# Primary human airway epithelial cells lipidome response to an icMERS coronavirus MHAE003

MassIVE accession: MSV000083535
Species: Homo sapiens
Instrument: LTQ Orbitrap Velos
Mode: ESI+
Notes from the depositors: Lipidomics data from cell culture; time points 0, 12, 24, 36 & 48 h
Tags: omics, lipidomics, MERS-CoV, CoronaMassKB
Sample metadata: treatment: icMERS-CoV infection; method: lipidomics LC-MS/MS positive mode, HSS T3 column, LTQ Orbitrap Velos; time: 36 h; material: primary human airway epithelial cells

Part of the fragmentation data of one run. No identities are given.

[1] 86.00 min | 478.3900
strong (>30%): 418.388 419.428 420.310 421.424 433.751 459.678 461.509
medium (5-30%): 391.428 393.363 394.214 405.443 435.071 436.256 442.793

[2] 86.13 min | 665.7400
strong (>30%): 665.735
medium (5-30%): 352.393 646.721
weak (<5%): 353.396 356.389 647.725

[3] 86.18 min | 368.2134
strong (>30%): 132.124
medium (5-30%): 350.394 351.377
weak (<5%): 308.372

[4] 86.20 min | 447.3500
strong (>30%): 289.327 307.337 429.463 431.273
medium (5-30%): 149.116 235.299 288.692 290.073 362.403 363.346 387.438 388.283 389.305 430.355

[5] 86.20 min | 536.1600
strong (>30%): 149.045 281.051 299.061 415.036 417.856 476.869
medium (5-30%): 167.055 221.084 223.063 320.919 344.975 359.028 476.758 503.106

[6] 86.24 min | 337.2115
strong (>30%): 319.325
medium (5-30%): 109.085 238.292 253.235 277.292 279.324 295.214 301.299 320.293
weak (<5%): 196.968 207.183 255.149 292.291

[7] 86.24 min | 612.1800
strong (>30%): 149.045 221.084 285.009 287.006 355.070 356.070 357.067
medium (5-30%): 167.055 239.095 286.009 299.062 301.059 402.982 420.990

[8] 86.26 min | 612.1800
strong (>30%): 355.168 356.214 357.183
medium (5-30%): 221.274 283.270 373.345 527.481 553.860 579.318 593.941 594.738 595.527
weak (<5%): 371.297

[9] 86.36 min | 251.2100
strong (>30%): 154.161 233.278
medium (5-30%): 124.168 154.879 180.231 191.240 193.219 194.231 209.152 234.270

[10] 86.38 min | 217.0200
strong (>30%): 158.089 176.185 199.207 199.900
medium (5-30%): 113.129 121.149 143.172 144.113 146.188 160.007 174.169 180.225
weak (<5%): 133.099

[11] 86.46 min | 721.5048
strong (>30%): 184.144 595.589 661.765 703.843 704.698
medium (5-30%): 591.720 597.726 618.781 623.836 636.615 660.885 663.190 685.819 703.081

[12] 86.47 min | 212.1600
strong (>30%): 100.120 139.155 152.132 194.209
medium (5-30%): 108.141 112.120 129.113 170.184 184.160
weak (<5%): 143.048 167.188

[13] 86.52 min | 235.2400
strong (>30%): 138.170 153.176 175.156 178.194 192.959 217.213
medium (5-30%): 98.035 123.157 174.194 176.213 179.121 207.233 218.197
weak (<5%): 191.127

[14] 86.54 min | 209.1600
strong (>30%): 149.137 152.179 166.952 191.099
medium (5-30%): 192.001

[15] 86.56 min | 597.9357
strong (>30%): 513.401 579.580 580.677 581.631
medium (5-30%): 496.502 510.529 512.285 537.433 538.089 538.724 539.785 555.443 561.466 576.457

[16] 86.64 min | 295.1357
strong (>30%): 197.246 222.231 253.889
medium (5-30%): 99.119 151.061 199.767 251.209 262.940 275.771

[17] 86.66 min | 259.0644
strong (>30%): 162.133 229.262 241.302
medium (5-30%): 113.035 129.050 156.169 157.158 159.030 181.110 230.221 242.232 243.232
weak (<5%): 232.266

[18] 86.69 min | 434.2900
strong (>30%): 321.099 323.084 335.359 349.124 416.338 417.452
medium (5-30%): 275.200 322.028 324.170 325.105 374.307 375.304 376.310 398.414

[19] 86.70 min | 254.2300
strong (>30%): 138.154 139.161 197.219 237.272
medium (5-30%): 114.124 140.152 141.145 169.087 179.213 180.221 182.961 197.863 212.225 212.828

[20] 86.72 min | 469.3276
strong (>30%): 409.460 451.541 452.438
medium (5-30%): 213.238 329.293 353.421 384.275 385.237 387.222 408.721 411.380 427.243 450.507 461.182

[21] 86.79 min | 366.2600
strong (>30%): 106.916 154.120 281.114
medium (5-30%): 95.085 165.083 197.093 231.198 348.223 348.297

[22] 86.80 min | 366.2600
strong (>30%): 306.323 348.376
medium (5-30%): 194.250 197.233 225.214 247.286 281.080 282.126 294.296 307.365 308.338 309.163 323.329 330.378

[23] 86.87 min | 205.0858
strong (>30%): 149.132 163.089 187.140
medium (5-30%): 118.862 147.084 161.149 164.062 175.854
weak (<5%): 145.187

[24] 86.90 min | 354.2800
strong (>30%): 175.153
medium (5-30%): 294.320

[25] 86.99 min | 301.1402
strong (>30%): 187.167 244.217 245.288 255.266 265.220
medium (5-30%): 145.088 149.130 153.097 161.198 163.176 222.998 256.215 259.293 266.252

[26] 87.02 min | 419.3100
strong (>30%): 360.838
medium (5-30%): 149.023
weak (<5%): 359.830

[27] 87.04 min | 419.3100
strong (>30%): 127.104 275.227 401.417
medium (5-30%): 85.114 149.094 273.816 293.365 359.391 361.354 402.353
weak (<5%): 335.355 383.464

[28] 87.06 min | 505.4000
strong (>30%): 445.191 487.567
medium (5-30%): 418.315 419.387 421.167 443.388 446.112 447.418 448.522 462.072 463.455 469.469 488.457 496.960

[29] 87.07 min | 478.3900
strong (>30%): 322.914 419.852
medium (5-30%): 304.903 360.838 418.855

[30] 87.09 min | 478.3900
strong (>30%): 420.292 460.534
medium (5-30%): 357.386 360.133 393.157 403.321 405.436 415.472 418.239 419.180 421.382 433.674 434.456 462.373

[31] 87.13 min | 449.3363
strong (>30%): 431.653
medium (5-30%): 184.033 235.265 389.323 390.238 391.459 392.346 403.680 405.798 406.799 430.950 432.528 433.369 440.715

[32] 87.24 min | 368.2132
strong (>30%): 132.151
medium (5-30%): 308.353

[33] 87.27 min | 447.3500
strong (>30%): 141.173 289.200 429.474 431.283
medium (5-30%): 149.070 235.269 285.207 290.011 307.344 362.375 387.430 389.388 403.442 430.433

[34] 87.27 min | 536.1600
strong (>30%): 149.044 281.050 299.061 415.035 417.856 476.869
medium (5-30%): 167.055 221.084 223.063 320.919 344.975 359.028 451.861 503.105

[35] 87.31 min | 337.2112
strong (>30%): 179.022 277.309 292.097 295.354 320.350
medium (5-30%): 177.142 211.209 221.756 247.163 251.932 265.311 278.724 291.220 293.255

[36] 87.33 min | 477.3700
strong (>30%): 417.348 459.553 460.429
medium (5-30%): 359.248 371.426 392.373 393.258 418.281 419.376 420.199 421.416 435.488 458.777 461.163

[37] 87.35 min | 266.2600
strong (>30%): 209.261
medium (5-30%): 195.150 206.264 207.124 210.116 248.274 249.272
weak (<5%): 127.159

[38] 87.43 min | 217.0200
strong (>30%): 217.018
medium (5-30%): 155.070 158.947
weak (<5%): 98.975 111.044 114.091 125.059 156.101 157.934 158.012 173.080 174.149 174.971 175.985

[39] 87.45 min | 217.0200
strong (>30%): 157.121 158.017 199.217
medium (5-30%): 133.126 135.118 146.172 155.204 156.110 161.088 173.168 175.180 176.084 189.208
weak (<5%): 142.151

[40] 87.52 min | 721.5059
strong (>30%): 184.138 595.627 597.703 636.380 637.393 661.779 663.036 692.117 702.963 703.765 704.781
medium (5-30%): 663.998 665.399 685.723

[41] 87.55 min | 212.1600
strong (>30%): 139.150 140.168 154.132 155.202 194.200
medium (5-30%): 100.137 140.862 152.060 166.162 170.213

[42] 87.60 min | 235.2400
strong (>30%): 138.175 178.228 193.132
medium (5-30%): 125.168 132.153 137.108 151.173 165.205 191.223 193.801

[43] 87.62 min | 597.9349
strong (>30%): 513.199 537.894 579.749 580.687 581.651
medium (5-30%): 370.931 455.289 492.813 535.506 536.974 538.692 554.638 555.621 562.837

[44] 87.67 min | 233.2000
strong (>30%): 173.111 216.263 218.105
medium (5-30%): 149.185 174.060 175.123 189.139 190.143 195.235 199.980 205.206
weak (<5%): 111.055 164.144

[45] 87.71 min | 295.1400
strong (>30%): 277.343
medium (5-30%): 140.120 249.261 252.137 253.233

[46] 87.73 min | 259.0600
strong (>30%): 162.181 185.140 229.165 241.297
medium (5-30%): 175.169 186.182 187.198 200.172 202.245 212.190 214.051 216.277 217.218 242.245

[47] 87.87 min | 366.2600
strong (>30%): 348.431 349.401
medium (5-30%): 154.103 159.885 183.974 208.140 209.162 211.196 241.213 254.188 281.318 282.070 285.076 321.651

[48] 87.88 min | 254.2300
strong (>30%): 139.162 140.172 152.194 198.213 212.250
medium (5-30%): 116.030 151.169 159.048 165.111 168.215 169.171 183.152 193.155 238.275

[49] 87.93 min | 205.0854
strong (>30%): 163.156 187.223
medium (5-30%): 92.105 105.138 147.187 164.080

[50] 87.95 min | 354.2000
strong (>30%): 103.120 118.103 175.170 337.361

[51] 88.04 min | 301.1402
strong (>30%): 168.189 171.059 203.248 241.292 242.878 265.293
medium (5-30%): 161.202 169.146 179.025 185.124 204.111 255.308 258.764 266.253

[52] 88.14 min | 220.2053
strong (>30%): 160.161 179.072 192.187 203.225
medium (5-30%): 84.083 95.130 121.098 136.169 138.176 149.019 158.188 184.013
weak (<5%): 125.089

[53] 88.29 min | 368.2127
strong (>30%): 132.153
medium (5-30%): 350.406 351.421
weak (<5%): 308.275

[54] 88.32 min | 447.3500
strong (>30%): 141.092 289.343 307.308 429.501 431.280
medium (5-30%): 99.128 149.110 288.694 362.445 387.469 389.428 401.484 412.367 430.443

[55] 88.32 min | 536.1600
strong (>30%): 149.045 281.050 299.061 415.035 417.856 476.869
medium (5-30%): 167.055 221.084 320.919 344.975 359.027 451.861 476.757 503.105

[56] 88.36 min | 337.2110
strong (>30%): 319.382
medium (5-30%): 179.100 182.137 207.256 221.260 225.285 253.235 277.310 279.312 293.336 295.308
weak (<5%): 251.169 281.277 328.139

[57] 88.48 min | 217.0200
strong (>30%): 158.129 173.213 176.152 199.246
medium (5-30%): 103.050 114.113 159.155 172.201 175.027 180.194 183.208 189.205

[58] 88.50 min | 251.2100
strong (>30%): 154.178 194.231
medium (5-30%): 98.135 154.819 175.203 191.114 234.233

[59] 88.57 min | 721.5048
strong (>30%): 595.645 636.820 661.704 702.951 703.853 704.961
medium (5-30%): 551.682 580.814 597.731 663.625 677.925 678.936 685.147 685.862

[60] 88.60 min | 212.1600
strong (>30%): 140.184 152.063 154.170 155.191
medium (5-30%): 72.086 100.130 115.113 139.129 177.174
weak (<5%): 141.165 149.915 156.185
